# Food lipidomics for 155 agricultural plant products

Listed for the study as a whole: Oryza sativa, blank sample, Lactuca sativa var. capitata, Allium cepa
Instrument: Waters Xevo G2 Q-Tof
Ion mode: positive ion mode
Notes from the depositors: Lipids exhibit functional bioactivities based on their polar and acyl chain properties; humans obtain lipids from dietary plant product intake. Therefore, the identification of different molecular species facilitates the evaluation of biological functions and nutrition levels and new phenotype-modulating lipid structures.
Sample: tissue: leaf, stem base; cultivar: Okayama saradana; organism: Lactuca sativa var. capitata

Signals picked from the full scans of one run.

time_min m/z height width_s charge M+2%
13.83 105.9526 3.2e2 1 - -
13.84 170.1267 5.6e2 4 - -
13.85 170.1312 5.4e2 2 - -
13.87 1270.4037 4.4e2 2 - -
13.88 146.9804 1.2e3 5 - -
13.88 147.9301 8.6e2 6 - -
13.88 118.0870 5.7e2 1 - -
13.88 190.9519 5.0e2 2 - -
13.88 103.9551 5.3e2 2 - -
13.94 170.1304 5.1e2 2 - -
13.94 205.0641 3.8e2 2 - -
13.94 241.2045 3.9e2 2 - -
13.95 170.1236 3.8e2 2 - -
13.96 103.9566 3.1e2 2 - -
13.99 188.9575 5.7e2 5 - -
14.00 103.9604 6.1e2 2 - -
14.01 118.0841 4.1e2 5 - -
14.01 129.1035 4.9e2 2 - -
14.03 171.1053 5.8e2 2 - -
14.04 197.0032 3.3e2 3 - -
14.04 190.9609 4.7e2 2 - -
14.07 149.9316 8.2e2 2 - -
14.09 188.9495 3.8e2 2 - -
14.10 171.1472 3.4e2 2 - -
14.10 190.9635 3.4e2 2 - -
14.11 188.9607 7.6e2 2 - -
14.12 190.9561 9.7e2 3 - -
14.12 149.9281 7.1e2 3 - -
14.13 147.9313 8.9e2 4 - -
14.16 118.0860 5.7e2 4 - -
14.17 146.9798 8.4e2 8 - -
14.18 188.9532 1.1e3 2 - -
14.23 188.9575 9.1e2 6 - -
14.23 241.2022 4.7e2 1 - -
14.23 170.1284 3.9e2 2 - -
14.24 147.9321 8.4e2 6 - -
14.25 103.9585 3.0e2 3 - -
14.28 188.9514 5.2e2 2 - -
14.31 190.9599 5.6e2 3 - -
14.31 103.9558 3.1e2 2 - -
14.32 170.1298 6.1e2 4 - -
14.35 149.9297 9.3e2 4 - -
14.36 147.9337 7.7e2 3 - -
14.36 188.9581 5.4e2 3 - -
14.37 170.1336 4.3e2 4 - -
14.38 147.9290 7.2e2 4 - -
14.40 190.9568 7.1e2 8 - -
14.42 171.1449 4.5e2 1 - -
14.44 188.9577 8.3e2 4 - -
14.46 149.9341 5.6e2 3 - -
14.47 190.9627 5.0e2 2 - -
